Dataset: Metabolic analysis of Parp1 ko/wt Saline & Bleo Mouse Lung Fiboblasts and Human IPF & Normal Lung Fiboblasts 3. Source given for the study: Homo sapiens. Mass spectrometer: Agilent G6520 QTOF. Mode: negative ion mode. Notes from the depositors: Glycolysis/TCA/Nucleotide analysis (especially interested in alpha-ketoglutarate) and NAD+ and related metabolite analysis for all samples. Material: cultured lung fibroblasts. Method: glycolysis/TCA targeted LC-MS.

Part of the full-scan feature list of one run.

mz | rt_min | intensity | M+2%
298.921 | 12.30 | 5.9e2 | -
280.973 | 12.32 | 1.1e3 | -
263.012 | 12.32 | 9.6e2 | -
116.071 | 12.34 | 1.0e3 | -
280.892 | 12.34 | 7.3e2 | -
257.045 | 12.35 | 6.8e2 | -
362.980 | 12.37 | 9.1e2 | -
115.075 | 12.39 | 1.2e3 | -
183.007 | 12.39 | 6.0e2 | -
247.040 | 12.40 | 1.4e3 | -
258.850 | 12.40 | 7.7e2 | -
171.101 | 12.40 | 7.4e2 | -
235.176 | 12.40 | 6.8e2 | -
322.965 | 12.42 | 5.9e2 | -
304.938 | 12.44 | 1.1e3 | -
316.806 | 12.44 | 7.1e2 | -
320.974 | 12.45 | 1.1e3 | -
280.896 | 12.45 | 7.6e2 | -
173.011 | 12.45 | 6.5e2 | -
204.971 | 12.45 | 6.2e2 | -
287.141 | 12.47 | 7.4e2 | -
198.969 | 12.49 | 8.7e2 | -
231.063 | 12.49 | 7.0e2 | -
304.853 | 12.49 | 6.3e2 | -
279.229 | 12.49 | 5.9e2 | -
188.937 | 12.49 | 5.8e2 | -
258.847 | 12.50 | 9.9e2 | -
198.971 | 12.50 | 9.0e2 | -
410.985 | 12.50 | 8.7e2 | -
262.937 | 12.50 | 8.0e2 | -
581.959 | 12.50 | 6.8e2 | -
282.892 | 12.50 | 6.2e2 | -
263.013 | 12.52 | 1.1e3 | -
246.898 | 12.52 | 8.6e2 | -
303.228 | 12.52 | 5.8e2 | -
222.935 | 12.54 | 1.5e3 | -
328.982 | 12.55 | 1.6e3 | -
165.040 | 12.55 | 1.1e3 | -
238.889 | 12.55 | 6.6e2 | -
362.896 | 12.55 | 5.9e2 | -
256.850 | 12.57 | 1.1e3 | -
121.030 | 12.57 | 1.0e3 | -
204.967 | 12.57 | 6.8e2 | -
286.970 | 12.59 | 7.0e2 | -
303.233 | 12.59 | 6.5e2 | -
131.082 | 12.60 | 1.2e3 | -
299.004 | 12.60 | 1.1e3 | -
200.888 | 12.60 | 7.6e2 | -
344.934 | 12.60 | 7.0e2 | -
143.020 | 12.62 | 9.8e2 | -
581.954 | 12.62 | 9.3e2 | -
257.043 | 12.62 | 5.8e2 | -
261.060 | 12.64 | 9.1e2 | -
978.970 | 12.64 | 6.8e2 | -
296.928 | 12.64 | 6.7e2 | -
156.988 | 12.65 | 8.2e2 | -
258.985 | 12.65 | 6.5e2 | -
362.893 | 12.65 | 6.2e2 | -
362.975 | 12.67 | 1.0e3 | -
124.006 | 12.67 | 7.1e2 | -
204.971 | 12.67 | 7.1e2 | -
193.051 | 12.69 | 9.4e2 | -
197.058 | 12.69 | 6.5e2 | -
129.089 | 12.70 | 5.9e2 | -
386.940 | 12.72 | 9.9e2 | -
338.936 | 12.72 | 7.8e2 | -
60.017 | 12.72 | 6.7e2 | -
284.267 | 12.74 | 1.2e3 | -
983.996 | 12.74 | 1.1e3 | -
255.106 | 12.74 | 9.4e2 | -
253.217 | 12.75 | 8.9e2 | -
340.988 | 12.75 | 6.2e2 | -
127.001 | 12.77 | 1.0e3 | -
322.963 | 12.77 | 6.4e2 | -
989.001 | 12.77 | 5.9e2 | -
984.014 | 12.79 | 1.3e3 | -
253.012 | 12.80 | 7.1e2 | -
200.887 | 12.80 | 5.8e2 | -
298.920 | 12.82 | 6.8e2 | -
468.943 | 12.82 | 6.1e2 | -
362.978 | 12.84 | 1.3e3 | -
427.014 | 12.84 | 9.9e2 | -
280.975 | 12.85 | 1.5e3 | -
279.229 | 12.85 | 7.9e2 | -
306.936 | 12.85 | 6.9e2 | -
303.231 | 12.87 | 7.3e2 | -
269.248 | 12.87 | 6.6e2 | -
410.983 | 12.89 | 1.1e3 | -
176.045 | 12.89 | 5.9e2 | -
177.035 | 12.90 | 8.3e2 | -
469.023 | 12.92 | 7.1e2 | -
258.987 | 12.92 | 6.9e2 | -
197.058 | 12.92 | 6.7e2 | -
362.899 | 12.92 | 5.9e2 | -
183.004 | 12.94 | 6.9e2 | -
277.052 | 12.94 | 6.1e2 | -
179.057 | 12.95 | 7.8e2 | -
129.091 | 12.95 | 7.4e2 | -
856.976 | 12.95 | 7.1e2 | -
978.970 | 12.95 | 7.0e2 | -
1063.021 | 12.95 | 6.8e2 | -
320.976 | 12.99 | 1.0e3 | -
193.055 | 12.99 | 8.0e2 | -
272.119 | 13.00 | 5.8e2 | -
983.993 | 13.02 | 1.4e3 | -
581.956 | 13.02 | 1.2e3 | -
253.218 | 13.02 | 7.5e2 | -
94.980 | 13.02 | 7.3e2 | -
208.071 | 13.02 | 6.8e2 | -
427.017 | 13.02 | 6.2e2 | -
322.962 | 13.02 | 5.8e2 | -
156.987 | 13.05 | 7.2e2 | -
171.102 | 13.05 | 6.7e2 | -
693.969 | 13.05 | 6.3e2 | -
304.940 | 13.07 | 9.9e2 | -
198.967 | 13.09 | 9.2e2 | -
143.022 | 13.10 | 9.1e2 | -
99.005 | 13.10 | 7.1e2 | -
984.003 | 13.12 | 1.4e3 | -
171.139 | 13.12 | 8.3e2 | -
127.001 | 13.12 | 7.3e2 | -
231.063 | 13.14 | 8.7e2 | -
258.847 | 13.14 | 8.3e2 | -
177.037 | 13.14 | 8.0e2 | -
286.909 | 13.15 | 6.0e2 | -
188.938 | 13.17 | 5.9e2 | -
176.046 | 13.19 | 8.8e2 | -
337.234 | 13.19 | 7.2e2 | -
978.979 | 13.19 | 6.6e2 | -
262.933 | 13.20 | 7.2e2 | -
258.984 | 13.20 | 6.3e2 | -
180.924 | 13.20 | 6.0e2 | -
150.886 | 13.24 | 6.7e2 | -
328.983 | 13.25 | 1.1e3 | -
238.885 | 13.25 | 7.5e2 | -
1007.996 | 13.25 | 6.8e2 | -
198.968 | 13.27 | 8.5e2 | -
208.067 | 13.27 | 6.3e2 | -
709.942 | 13.27 | 6.0e2 | -
257.045 | 13.29 | 6.0e2 | -
232.926 | 13.32 | 1.1e3 | -
193.055 | 13.32 | 8.5e2 | -
304.935 | 13.34 | 6.5e2 | -
121.030 | 13.35 | 8.4e2 | -
246.899 | 13.37 | 7.0e2 | -
281.248 | 13.39 | 1.4e3 | -
254.960 | 13.39 | 7.6e2 | -
303.234 | 13.39 | 6.1e2 | -
124.007 | 13.40 | 1.0e3 | -
227.200 | 13.40 | 9.4e2 | -
1005.971 | 13.40 | 8.3e2 | -
856.986 | 13.40 | 6.2e2 | -
299.007 | 13.42 | 8.4e2 | -
274.127 | 13.44 | 9.1e2 | -
246.895 | 13.44 | 7.4e2 | -
200.889 | 13.45 | 8.9e2 | -
134.898 | 13.45 | 6.5e2 | -
129.055 | 13.47 | 6.6e2 | -
171.101 | 13.49 | 7.4e2 | -
174.990 | 13.50 | 7.9e2 | -
253.216 | 13.52 | 9.7e2 | -
345.011 | 13.52 | 9.4e2 | -
179.056 | 13.54 | 6.1e2 | -
285.098 | 13.55 | 9.0e2 | -
238.888 | 13.55 | 6.1e2 | -
215.032 | 13.57 | 1.6e3 | -
246.981 | 13.57 | 1.4e3 | -
204.968 | 13.57 | 6.1e2 | -
984.000 | 13.59 | 1.1e3 | -
1063.022 | 13.59 | 7.5e2 | -
978.973 | 13.59 | 6.6e2 | -
263.012 | 13.59 | 6.4e2 | -
256.851 | 13.60 | 9.5e2 | -
230.916 | 13.60 | 6.9e2 | -
208.936 | 13.60 | 6.4e2 | -
269.245 | 13.62 | 6.6e2 | -
728.990 | 13.62 | 6.0e2 | -
180.927 | 13.62 | 5.9e2 | -
131.082 | 13.64 | 8.6e2 | -
387.019 | 13.64 | 6.0e2 | -
258.846 | 13.65 | 7.3e2 | -
156.984 | 13.67 | 6.7e2 | -
280.975 | 13.67 | 6.1e2 | -
227.096 | 13.69 | 7.4e2 | -
284.267 | 13.70 | 1.3e3 | -
256.854 | 13.70 | 8.1e2 | -
198.967 | 13.70 | 6.9e2 | -
882.025 | 13.70 | 6.4e2 | -
235.180 | 13.70 | 6.1e2 | -
174.991 | 13.74 | 8.1e2 | -
124.006 | 13.75 | 1.4e3 | -
198.891 | 13.75 | 1.1e3 | -
299.002 | 13.75 | 8.5e2 | -
254.959 | 13.77 | 9.1e2 | -
200.887 | 13.77 | 7.1e2 | -
116.071 | 13.77 | 6.4e2 | -
246.897 | 13.77 | 6.0e2 | -
298.999 | 13.79 | 1.1e3 | -
279.232 | 13.80 | 7.2e2 | -
193.046 | 13.84 | 1.1e3 | -
